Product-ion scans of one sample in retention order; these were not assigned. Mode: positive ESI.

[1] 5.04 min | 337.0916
95.091=25
222.032=28
226.952=73
239.030=50
259.146=67
277.220=33
289.288=23
301.182=77
303.199=27
316.140=100
316.179=57
321.312=75
335.036=65
335.123=57
335.207=77
335.309=62
335.338=22

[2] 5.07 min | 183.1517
101.951=31
111.966=22
141.963=28
146.187=35
148.963=26
151.044=28
155.854=13
156.137=100
156.163=27
183.152=43

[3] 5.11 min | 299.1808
100.053=19
163.915=12
184.988=39
187.008=18
214.224=19
232.928=18
239.232=26
240.224=23
251.201=14
252.996=23
257.248=23
258.256=9
260.962=26
261.142=19
271.185=26
276.270=39
299.181=100

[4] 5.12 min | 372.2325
96.079=35
175.912=14
195.065=26
197.874=28
203.085=30
256.050=24
263.215=30
280.100=17
292.067=20
305.129=46
313.146=27
330.204=16
359.074=23
370.320=22
370.723=15
372.229=100

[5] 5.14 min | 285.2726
94.119=27
106.084=64
187.144=19
205.055=44
207.152=51
215.198=49
220.971=39
221.237=26
225.225=37
227.104=51
244.978=62
245.079=100
246.088=64
249.928=40
252.872=26
266.252=25
270.275=39
271.244=51
271.838=42
283.180=57
285.276=56

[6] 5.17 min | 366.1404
139.985=48
145.101=69
174.960=31
196.058=96
199.808=11
213.796=37
243.091=89
276.951=61
281.996=52
305.056=81
309.182=100
323.060=41
324.963=54
341.243=76
364.240=80

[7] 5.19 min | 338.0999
149.065=61
151.027=100
225.103=28
227.165=89
244.987=59
267.013=76
280.234=72
298.023=70
336.025=65
336.235=63

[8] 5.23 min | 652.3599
171.135=54
177.123=42
185.072=52
261.105=55
310.277=100
319.109=45
324.948=48
333.209=41
337.104=59
365.134=93
365.158=69
366.138=55
367.129=41
413.253=32
417.082=31
425.202=77
568.159=49
586.826=68
586.942=62
594.818=72
606.594=25
609.067=61
617.337=39
641.338=45
642.604=28
649.353=90
649.873=62
650.363=52
650.559=58
650.808=68

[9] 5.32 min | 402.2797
93.125=5
102.057=10
109.100=12
163.072=14
174.077=36
189.183=12
196.033=11
230.138=12
286.058=8
287.203=10
310.268=8
326.871=9
330.161=13
340.706=10
342.266=13
345.033=8
350.273=6
361.212=9
363.990=4
372.069=13
374.912=10
380.920=12
383.824=9
402.284=100

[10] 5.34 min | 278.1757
88.981=81
97.032=81
125.062=64
166.044=29
194.035=56
205.089=59
210.902=78
219.258=62
226.751=54
254.067=35
276.193=36
278.176=100

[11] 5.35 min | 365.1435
94.090=79
202.900=74
306.779=35
331.250=100
335.692=72
342.056=74
363.204=72

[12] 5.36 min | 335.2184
171.967=40
223.098=61
275.007=56
287.011=63
294.013=32
295.151=47
301.167=100
332.694=96
333.137=81
333.173=82
333.317=77

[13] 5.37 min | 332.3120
88.961=35
139.181=33
201.003=17
259.245=16
264.919=26
270.272=11
273.218=15
299.151=28
315.044=15
332.314=100

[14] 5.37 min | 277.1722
103.081=64
107.074=75
128.127=57
152.954=52
211.981=80
222.112=55
235.126=64
237.951=64
257.240=100
261.184=57
275.169=55
275.232=57

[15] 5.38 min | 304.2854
89.115=30
119.096=35
121.017=30
140.910=40
166.984=34
168.981=36
171.018=34
190.047=38
242.784=9
243.109=24
245.009=27
246.151=39
250.759=50
256.254=25
260.969=26
268.019=40
304.285=100

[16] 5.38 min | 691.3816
132.920=46
139.005=80
265.859=49
301.099=78
301.130=27
321.046=58
352.108=100
352.198=49
359.225=66
362.920=88
372.023=24
413.064=49
415.977=83
424.890=39
485.162=32
490.926=71
503.343=46
511.161=54
535.173=71
560.872=56
560.933=73
562.108=46
576.029=39
598.996=85
661.797=41
683.737=37
687.870=86
689.301=59
689.348=32

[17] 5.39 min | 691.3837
133.081=33
165.127=44
172.142=31
181.089=41
183.120=32
273.340=5
400.858=24
402.945=15
435.287=26
437.845=27
467.780=30
495.120=14
514.189=37
601.161=33
603.334=22
648.516=35
649.799=32
653.782=48
671.318=18
681.890=23
689.426=35
689.536=25
691.382=100

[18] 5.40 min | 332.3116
87.079=29
139.101=43
177.924=21
203.261=25
205.129=24
221.087=38
224.136=32
242.905=23
248.947=27
255.971=9
287.200=26
299.162=100
313.759=12
317.167=33
328.940=35

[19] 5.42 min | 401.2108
112.078=26
171.140=21
185.078=28
199.094=8
259.155=19
259.178=22
265.126=31
304.945=26
305.077=20
317.901=20
331.080=16
337.971=15
342.211=16
354.900=22
357.104=21
363.956=21
390.206=19
399.178=22
399.283=24
399.417=12
401.211=100

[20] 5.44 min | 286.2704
143.962=52
151.008=49
177.165=43
203.065=32
217.931=23
229.221=18
239.147=35
268.262=100
269.269=49
272.009=32
286.271=84

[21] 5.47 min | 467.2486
119.139=13
171.134=15
197.902=21
221.158=19
271.149=17
283.137=11
308.200=13
325.157=15
332.222=21
347.177=13
353.256=17
358.072=14
369.123=12
382.990=14
386.195=15
394.662=19
397.232=16
405.221=14
420.924=10
422.837=13
429.361=14
442.895=9
460.294=14
464.793=20
465.089=10
465.278=28
467.254=100

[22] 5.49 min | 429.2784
236.061=48
254.248=40
307.048=68
313.210=48
339.202=63
365.130=45
365.838=100
380.067=71
386.124=69
386.379=40
386.946=45
395.350=84
415.158=42
426.233=42
427.347=68

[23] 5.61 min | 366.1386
131.000=30
158.968=74
210.960=41
215.099=80
216.755=85
260.956=72
291.978=63
308.182=22
313.104=70
318.949=100
323.061=26
324.210=24
327.144=67

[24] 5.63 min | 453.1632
212.872=4
247.013=8
285.839=6
295.927=10
316.168=10
388.396=11
392.825=9
411.504=13
415.044=10
437.200=9
444.043=5
453.170=100

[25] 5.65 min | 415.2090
107.086=37
117.067=22
119.085=100
120.106=29
131.974=24
134.975=17
136.157=30
167.958=33
190.923=9
217.121=23
295.116=21
303.761=12
321.124=17
342.034=19
350.362=4
354.236=25
370.861=24
412.809=14
413.249=23
413.275=24
415.211=29

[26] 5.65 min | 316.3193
149.057=17
150.065=14
191.121=3
285.213=14
300.285=16
316.322=100

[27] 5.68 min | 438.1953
112.965=100
167.069=76
219.241=46
230.918=12
278.139=52
282.136=84
313.869=70
323.225=66
335.958=12
348.186=80
349.104=82
396.217=94
399.838=12

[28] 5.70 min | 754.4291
237.129=38
323.147=34
338.315=52
362.018=54
365.138=35
371.240=43
373.041=32
405.109=26
426.196=33
437.186=100
437.828=55
438.195=39
460.260=35
469.797=28
481.207=48
514.108=21
528.261=55
536.901=56
565.823=38
595.756=30
655.820=26
672.732=22
684.965=48
688.883=43
693.823=32
697.981=40
709.942=55
730.426=71
747.702=30
750.857=35
750.933=38
751.413=32
752.406=54
752.466=40
752.799=54
752.922=59

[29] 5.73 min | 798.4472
239.181=27
260.015=12
294.211=24
351.171=24
445.004=12
465.085=18
483.904=22
572.213=24
626.122=12
626.799=22
628.894=11
633.334=14
656.895=21
658.365=26
658.708=15
670.354=11
686.716=12
688.600=10
688.642=18
706.774=22
707.176=18
732.977=16
733.209=18
737.294=16
749.842=13
765.819=28
770.740=18
773.959=35
781.313=18
794.997=19
795.430=12
795.952=24
795.991=22
796.458=39
796.558=17
798.443=100

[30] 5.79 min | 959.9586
186.225=6
193.058=52
222.901=14
225.010=34
286.105=34
294.922=45
383.267=38
420.152=33
423.799=23
438.187=29
470.755=12
551.877=34
559.793=40
627.323=43
634.111=32
663.159=39
687.181=52
731.195=40
790.839=30
846.092=24
856.353=33
878.104=38
885.806=44
887.732=20
893.898=35
920.810=23
938.116=33
943.482=26
944.271=16
957.756=19
957.984=31
959.948=100

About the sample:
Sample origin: Homo sapiens
Mass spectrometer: maXis
Clinical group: healthy
Method: electrospray ionization (positive), C18 reverse phase, maXis Impact
Extract: ethanol-water (1:1)
Material: skin swab
Dataset: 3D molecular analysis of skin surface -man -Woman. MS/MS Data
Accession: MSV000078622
